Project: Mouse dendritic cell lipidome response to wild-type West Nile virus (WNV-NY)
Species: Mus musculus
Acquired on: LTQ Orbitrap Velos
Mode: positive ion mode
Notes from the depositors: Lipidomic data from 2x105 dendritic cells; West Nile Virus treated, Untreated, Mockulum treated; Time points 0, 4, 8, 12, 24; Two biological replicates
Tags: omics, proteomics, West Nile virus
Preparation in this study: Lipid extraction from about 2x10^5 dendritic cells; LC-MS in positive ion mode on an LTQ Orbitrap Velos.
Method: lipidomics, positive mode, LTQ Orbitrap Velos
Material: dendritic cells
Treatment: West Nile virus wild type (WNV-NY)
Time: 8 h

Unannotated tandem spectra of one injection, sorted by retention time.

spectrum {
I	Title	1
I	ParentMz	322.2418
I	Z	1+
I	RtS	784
MZ, Relative intensity
89.104, 37
134.117, 73
157.048, 50
159.086, 33
179.136, 38
188.201, 32
203.261, 79
213.070, 60
216.176, 81
222.241, 80
236.203, 44
251.212, 63
252.097, 34
258.163, 42
261.203, 57
262.278, 110
263.237, 31
264.168, 138
266.148, 68
277.151, 999
286.176, 52
287.085, 70
290.101, 86
294.325, 137
304.228, 517
305.252, 541
312.769, 49
313.776, 225
}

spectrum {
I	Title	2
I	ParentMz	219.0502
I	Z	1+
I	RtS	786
MZ, Relative intensity
135.163, 123
137.183, 55
141.073, 999
157.184, 33
159.025, 175
163.195, 266
175.994, 42
177.194, 36
178.063, 69
181.174, 37
200.176, 54
201.246, 504
202.127, 166
}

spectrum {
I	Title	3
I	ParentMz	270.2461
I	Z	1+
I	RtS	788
MZ, Relative intensity
207.231, 65
217.254, 121
235.190, 573
252.209, 108
253.205, 999
}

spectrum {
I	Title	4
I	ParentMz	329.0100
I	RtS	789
MZ, Relative intensity
98.985, 999
174.994, 261
176.991, 121
187.114, 144
253.000, 42
268.266, 153
269.192, 32
}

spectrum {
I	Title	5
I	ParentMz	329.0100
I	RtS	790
MZ, Relative intensity
174.891, 83
176.983, 31
187.108, 133
250.986, 446
252.968, 999
268.242, 167
269.229, 91
311.153, 157
}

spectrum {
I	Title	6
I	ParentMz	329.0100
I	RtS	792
MZ, Relative intensity
174.954, 125
177.013, 60
187.177, 86
250.971, 519
252.952, 999
268.315, 172
269.098, 118
310.294, 38
311.182, 91
}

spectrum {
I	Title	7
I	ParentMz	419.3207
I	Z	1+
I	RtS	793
MZ, Relative intensity
85.107, 272
107.100, 129
127.151, 999
149.018, 303
219.149, 185
231.195, 168
251.232, 197
259.277, 85
274.304, 179
275.121, 867
293.201, 855
324.873, 83
329.366, 81
343.301, 84
345.211, 92
358.348, 168
360.214, 115
363.287, 142
373.223, 326
374.271, 356
376.758, 182
383.364, 377
387.355, 149
401.301, 682
402.465, 606
403.131, 123
410.296, 108
410.951, 210
}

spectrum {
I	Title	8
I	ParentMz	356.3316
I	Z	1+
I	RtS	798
MZ, Relative intensity
92.108, 70
103.091, 138
175.226, 88
200.106, 122
218.189, 91
227.130, 217
246.296, 66
256.107, 241
267.079, 393
268.058, 999
269.122, 483
272.295, 112
285.294, 66
286.020, 125
287.041, 131
292.279, 78
293.166, 218
296.201, 326
297.187, 190
311.388, 377
322.044, 102
326.106, 468
327.111, 80
336.273, 82
338.371, 786
339.311, 934
340.154, 69
341.206, 72
}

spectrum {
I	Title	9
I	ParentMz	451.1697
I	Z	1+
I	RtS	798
MZ, Relative intensity
117.011, 46
135.022, 30
165.033, 186
175.017, 48
231.080, 77
275.071, 31
313.123, 47
321.032, 47
331.134, 993
339.043, 140
369.187, 80
377.095, 419
387.197, 648
395.106, 999
433.158, 587
451.169, 501
}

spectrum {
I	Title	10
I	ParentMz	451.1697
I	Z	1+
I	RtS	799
MZ, Relative intensity
331.161, 43
377.127, 32
387.192, 639
395.096, 999
433.155, 578
}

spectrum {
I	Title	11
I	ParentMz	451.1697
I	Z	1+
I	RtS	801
MZ, Relative intensity
331.175, 49
387.220, 670
395.120, 999
433.165, 559
}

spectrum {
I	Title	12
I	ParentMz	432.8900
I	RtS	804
MZ, Relative intensity
208.849, 90
210.949, 148
318.870, 124
320.879, 999
322.891, 891
343.218, 37
344.025, 30
345.179, 49
377.110, 152
387.265, 39
400.998, 35
410.779, 45
414.233, 72
415.217, 234
416.127, 66
}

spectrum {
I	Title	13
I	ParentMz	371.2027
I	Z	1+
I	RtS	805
MZ, Relative intensity
116.969, 73
175.017, 112
195.038, 291
231.080, 95
259.075, 85
285.012, 44
315.139, 999
371.201, 118
}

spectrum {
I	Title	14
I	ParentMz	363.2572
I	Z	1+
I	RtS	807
MZ, Relative intensity
123.128, 38
133.114, 43
149.033, 309
191.078, 34
195.171, 380
243.263, 40
247.112, 999
265.235, 157
275.325, 37
299.301, 33
300.205, 87
301.281, 57
303.237, 57
305.301, 67
319.285, 91
331.086, 66
345.320, 504
346.310, 130
}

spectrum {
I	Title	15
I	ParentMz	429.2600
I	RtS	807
MZ, Relative intensity
98.985, 999
149.047, 189
167.057, 98
208.955, 578
225.045, 40
318.925, 89
341.021, 332
359.032, 933
}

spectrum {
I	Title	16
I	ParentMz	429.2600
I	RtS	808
MZ, Relative intensity
208.910, 124
318.944, 887
319.987, 53
341.011, 999
342.080, 108
359.092, 55
383.158, 41
384.238, 31
411.320, 121
412.172, 56
413.097, 32
}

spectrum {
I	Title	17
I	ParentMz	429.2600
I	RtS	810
MZ, Relative intensity
208.949, 77
318.881, 827
319.994, 61
340.993, 999
342.135, 87
359.069, 36
371.220, 36
411.306, 126
412.260, 57
}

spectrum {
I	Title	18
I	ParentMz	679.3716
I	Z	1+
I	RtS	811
MZ, Relative intensity
255.206, 40
264.996, 75
283.159, 32
396.388, 60
403.320, 32
440.291, 46
501.239, 31
528.902, 32
532.375, 71
574.707, 35
577.109, 36
583.441, 46
599.575, 52
614.177, 43
618.524, 59
635.648, 51
643.420, 54
644.116, 50
650.246, 41
652.196, 32
661.520, 258
662.545, 999
663.479, 40
}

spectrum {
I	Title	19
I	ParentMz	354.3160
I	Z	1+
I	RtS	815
MZ, Relative intensity
103.133, 999
175.068, 590
212.981, 55
267.089, 545
285.015, 87
294.057, 34
295.121, 54
296.294, 31
298.294, 52
309.339, 84
313.262, 37
318.356, 491
325.063, 81
326.257, 88
336.273, 222
337.212, 385
339.244, 57
}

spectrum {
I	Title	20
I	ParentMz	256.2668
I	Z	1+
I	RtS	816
MZ, Relative intensity
98.131, 85
104.986, 113
113.152, 30
114.996, 42
135.036, 54
136.154, 43
138.156, 33
142.009, 88
173.108, 211
174.208, 47
178.069, 108
192.165, 47
198.159, 75
199.116, 43
200.832, 39
212.165, 186
214.203, 138
224.170, 680
228.282, 539
238.167, 999
239.234, 357
}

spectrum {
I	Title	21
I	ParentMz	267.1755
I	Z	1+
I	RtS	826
MZ, Relative intensity
98.980, 81
149.134, 49
155.067, 214
207.167, 33
209.259, 55
211.087, 999
225.166, 98
231.206, 84
235.240, 52
239.224, 47
249.169, 560
}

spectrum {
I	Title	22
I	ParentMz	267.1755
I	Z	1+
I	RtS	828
MZ, Relative intensity
99.048, 145
155.043, 225
209.084, 47
211.091, 999
221.244, 35
225.259, 90
231.203, 85
235.210, 49
239.180, 58
249.177, 413
250.217, 33
}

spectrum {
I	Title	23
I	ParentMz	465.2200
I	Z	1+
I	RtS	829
MZ, Relative intensity
177.944, 109
178.853, 102
187.184, 103
220.856, 112
224.087, 92
241.090, 123
267.066, 97
268.280, 85
309.249, 109
359.270, 140
365.954, 110
377.287, 148
379.405, 184
385.363, 89
391.443, 119
395.126, 133
402.260, 132
405.359, 112
413.350, 202
419.306, 74
420.461, 619
421.216, 254
423.292, 304
429.338, 406
437.288, 162
447.209, 999
448.284, 557
456.523, 510
}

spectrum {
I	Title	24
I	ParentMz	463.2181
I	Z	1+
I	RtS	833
MZ, Relative intensity
128.919, 32
143.079, 43
169.169, 41
231.209, 40
237.103, 38
285.180, 33
305.279, 99
332.355, 46
347.226, 58
353.095, 75
361.434, 62
371.241, 47
378.158, 32
382.335, 46
395.146, 44
396.405, 76
403.431, 54
405.362, 126
417.372, 118
431.207, 64
433.749, 119
444.523, 72
446.315, 999
454.190, 99
455.148, 153
}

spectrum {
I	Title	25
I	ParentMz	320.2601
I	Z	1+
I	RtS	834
MZ, Relative intensity
114.030, 87
128.917, 70
135.998, 158
151.100, 264
204.111, 100
210.865, 37
220.869, 83
233.168, 62
236.008, 63
239.008, 91
250.181, 160
257.216, 110
260.214, 365
274.313, 186
276.002, 94
278.210, 120
285.178, 861
286.988, 103
302.269, 999
303.256, 307
}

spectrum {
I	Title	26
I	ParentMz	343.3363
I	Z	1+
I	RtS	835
MZ, Relative intensity
83.111, 41
128.865, 57
132.990, 34
159.001, 69
179.148, 38
191.243, 54
225.020, 70
229.092, 49
231.138, 135
240.273, 132
243.027, 735
251.207, 67
255.075, 131
256.267, 32
259.141, 65
280.236, 598
287.082, 561
297.113, 59
298.255, 307
299.190, 104
312.986, 999
313.947, 115
325.267, 472
326.169, 153
}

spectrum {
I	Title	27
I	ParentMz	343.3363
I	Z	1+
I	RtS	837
MZ, Relative intensity
187.171, 85
189.171, 61
215.117, 50
217.239, 55
217.974, 51
225.138, 42
240.255, 178
242.040, 57
243.119, 999
245.125, 75
255.194, 66
257.051, 68
265.330, 49
269.255, 42
273.098, 53
280.262, 691
287.065, 215
297.291, 109
298.302, 124
299.285, 60
301.171, 89
302.095, 55
312.982, 732
313.977, 75
325.196, 427
326.168, 215
334.007, 70
335.047, 107
}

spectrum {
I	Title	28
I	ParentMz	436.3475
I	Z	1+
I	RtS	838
MZ, Relative intensity
293.101, 47
307.241, 30
321.365, 41
324.057, 71
325.006, 177
350.422, 34
351.294, 55
365.354, 48
386.104, 35
389.663, 76
391.309, 999
404.282, 49
413.438, 40
418.326, 259
419.229, 204
426.867, 46
427.886, 174
432.915, 64
436.349, 52
}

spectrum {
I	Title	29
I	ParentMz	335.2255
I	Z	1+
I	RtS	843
MZ, Relative intensity
113.152, 89
133.051, 45
135.015, 36
148.975, 714
155.050, 35
177.103, 35
189.091, 45
204.178, 86
205.004, 999
217.182, 40
223.100, 653
231.220, 30
233.132, 48
237.046, 44
261.212, 55
263.011, 78
277.193, 75
277.844, 33
279.144, 88
284.313, 30
290.979, 114
297.305, 46
299.224, 44
303.312, 46
317.212, 521
318.262, 125
325.901, 60
326.651, 30
}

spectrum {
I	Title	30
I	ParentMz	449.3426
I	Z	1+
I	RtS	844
MZ, Relative intensity
109.133, 36
179.029, 123
232.997, 44
239.206, 38
261.201, 48
293.172, 33
319.372, 35
335.270, 30
336.238, 141
356.405, 38
361.411, 47
363.175, 31
365.075, 33
368.330, 45
385.849, 42
389.210, 57
390.325, 57
391.412, 102
393.011, 999
403.333, 46
404.266, 419
405.289, 210
413.394, 153
414.507, 65
431.311, 595
432.341, 346
433.222, 211
440.659, 188
}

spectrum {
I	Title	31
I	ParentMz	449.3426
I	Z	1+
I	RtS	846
MZ, Relative intensity
110.087, 54
133.068, 64
136.053, 75
179.095, 163
201.147, 59
212.133, 55
275.194, 71
317.058, 60
331.408, 52
337.255, 98
351.368, 49
357.095, 70
359.204, 59
371.379, 48
375.284, 49
376.260, 122
388.390, 137
389.434, 72
391.288, 140
393.250, 999
403.181, 117
404.246, 195
405.353, 231
406.230, 96
421.160, 97
431.361, 559
432.252, 393
433.145, 169
}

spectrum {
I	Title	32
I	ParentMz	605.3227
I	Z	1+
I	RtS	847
MZ, Relative intensity
215.096, 106
223.064, 72
241.114, 105
243.172, 82
271.096, 341
279.017, 436
297.093, 159
335.094, 999
353.240, 69
437.217, 82
493.333, 185
549.222, 631
587.340, 147
588.507, 114
}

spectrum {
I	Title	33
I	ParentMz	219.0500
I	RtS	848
MZ, Relative intensity
95.050, 37
105.046, 45
141.002, 447
219.050, 999
}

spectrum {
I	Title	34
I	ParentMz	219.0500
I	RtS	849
MZ, Relative intensity
77.073, 38
107.145, 49
111.044, 51
123.116, 68
135.168, 45
140.948, 999
143.173, 30
145.164, 99
159.055, 162
177.150, 37
178.014, 34
191.220, 41
201.060, 378
}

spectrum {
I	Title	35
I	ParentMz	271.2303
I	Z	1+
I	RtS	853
MZ, Relative intensity
155.117, 42
165.176, 33
197.083, 50
201.195, 31
211.122, 153
221.195, 98
225.161, 39
229.114, 36
239.166, 999
253.182, 358
254.259, 86
257.273, 68
}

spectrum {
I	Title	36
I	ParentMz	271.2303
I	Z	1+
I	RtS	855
MZ, Relative intensity
165.037, 36
169.112, 32
183.104, 82
189.171, 41
197.138, 78
199.103, 33
211.169, 128
215.147, 47
221.253, 172
225.216, 35
229.153, 59
235.212, 40
239.177, 999
243.193, 56
253.174, 451
254.094, 47
257.200, 92
}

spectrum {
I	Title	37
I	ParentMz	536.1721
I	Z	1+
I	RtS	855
MZ, Relative intensity
149.046, 450
167.057, 197
221.086, 83
223.065, 98
239.097, 61
281.054, 415
299.065, 999
326.967, 31
341.021, 49
344.979, 200
359.032, 176
415.041, 483
}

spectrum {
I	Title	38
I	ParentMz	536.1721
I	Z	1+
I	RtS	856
MZ, Relative intensity
281.050, 269
503.098, 407
517.612, 38
518.528, 101
519.209, 999
520.064, 35
527.920, 33
}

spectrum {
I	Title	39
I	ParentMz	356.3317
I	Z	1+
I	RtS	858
MZ, Relative intensity
177.146, 124
181.009, 123
184.239, 114
244.986, 271
247.849, 90
256.122, 119
267.033, 256
267.956, 518
269.039, 203
272.277, 160
275.291, 127
279.142, 107
285.163, 115
293.330, 260
296.096, 453
298.266, 99
299.147, 162
300.088, 109
311.253, 569
312.288, 121
318.373, 274
321.328, 223
324.227, 246
326.087, 399
338.289, 999
339.143, 304
340.151, 340
346.663, 226
}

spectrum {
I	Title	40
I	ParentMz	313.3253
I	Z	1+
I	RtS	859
MZ, Relative intensity
101.126, 31
130.151, 63
142.128, 999
154.163, 43
172.140, 818
205.118, 47
213.198, 74
225.119, 66
241.239, 54
243.122, 35
253.268, 71
267.250, 139
269.246, 59
277.264, 40
281.196, 163
295.251, 373
299.124, 30
304.361, 86
}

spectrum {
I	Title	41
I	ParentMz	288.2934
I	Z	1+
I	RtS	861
MZ, Relative intensity
106.065, 999
136.099, 65
138.025, 38
166.111, 36
168.181, 33
178.140, 147
189.218, 30
225.007, 66
227.125, 429
228.262, 103
246.258, 87
253.138, 42
256.251, 234
270.240, 530
271.187, 361
279.048, 116
280.164, 50
}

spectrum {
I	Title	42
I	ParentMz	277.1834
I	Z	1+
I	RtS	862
MZ, Relative intensity
105.040, 38
159.166, 42
161.150, 86
165.044, 31
183.143, 122
193.182, 70
201.129, 91
203.174, 406
217.252, 78
221.114, 166
235.163, 999
241.273, 44
259.170, 402
}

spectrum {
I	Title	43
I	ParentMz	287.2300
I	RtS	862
MZ, Relative intensity
97.006, 54
125.001, 31
160.978, 42
177.069, 999
224.968, 32
244.266, 73
245.270, 77
}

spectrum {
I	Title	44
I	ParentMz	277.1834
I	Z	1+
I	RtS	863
MZ, Relative intensity
148.913, 40
152.039, 40
161.151, 155
165.161, 43
171.033, 34
177.180, 43
179.142, 34
183.166, 161
201.102, 97
203.052, 528
207.100, 68
217.243, 74
218.994, 31
221.105, 295
231.150, 55
235.108, 999
241.172, 54
249.222, 32
259.168, 498
260.229, 41
}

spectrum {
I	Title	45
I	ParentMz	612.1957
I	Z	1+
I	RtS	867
MZ, Relative intensity
355.079, 160
356.083, 107
357.062, 201
556.303, 61
595.200, 999
}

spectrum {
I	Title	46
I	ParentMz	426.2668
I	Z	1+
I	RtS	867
MZ, Relative intensity
91.873, 54
101.061, 119
121.030, 60
172.023, 55
195.042, 69
258.044, 56
284.105, 50
285.245, 999
314.129, 85
}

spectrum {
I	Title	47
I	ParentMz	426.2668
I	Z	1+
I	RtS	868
MZ, Relative intensity
285.301, 190
408.212, 999
409.305, 190
417.788, 49
}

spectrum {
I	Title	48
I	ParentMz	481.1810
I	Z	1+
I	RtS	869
MZ, Relative intensity
165.033, 91
181.028, 45
195.044, 467
283.112, 32
313.123, 118
369.053, 109
369.186, 134
425.116, 999
481.179, 430
}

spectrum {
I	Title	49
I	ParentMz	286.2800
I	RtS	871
MZ, Relative intensity
177.031, 787
224.903, 56
226.227, 91
240.169, 60
244.211, 999
268.231, 477
269.201, 122
276.940, 124
}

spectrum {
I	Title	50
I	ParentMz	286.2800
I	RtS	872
MZ, Relative intensity
177.038, 799
225.057, 59
226.243, 55
244.276, 999
268.244, 470
269.169, 214
276.972, 94
}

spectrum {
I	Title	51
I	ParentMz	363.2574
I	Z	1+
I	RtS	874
MZ, Relative intensity
99.091, 371
148.960, 340
195.175, 174
221.164, 91
229.193, 40
241.267, 38
243.147, 58
247.139, 999
251.054, 58
257.264, 70
265.324, 177
286.261, 44
287.221, 39
299.113, 38
300.284, 32
303.234, 85
307.148, 173
316.358, 32
318.998, 81
327.344, 61
345.201, 577
346.248, 175
354.214, 173
}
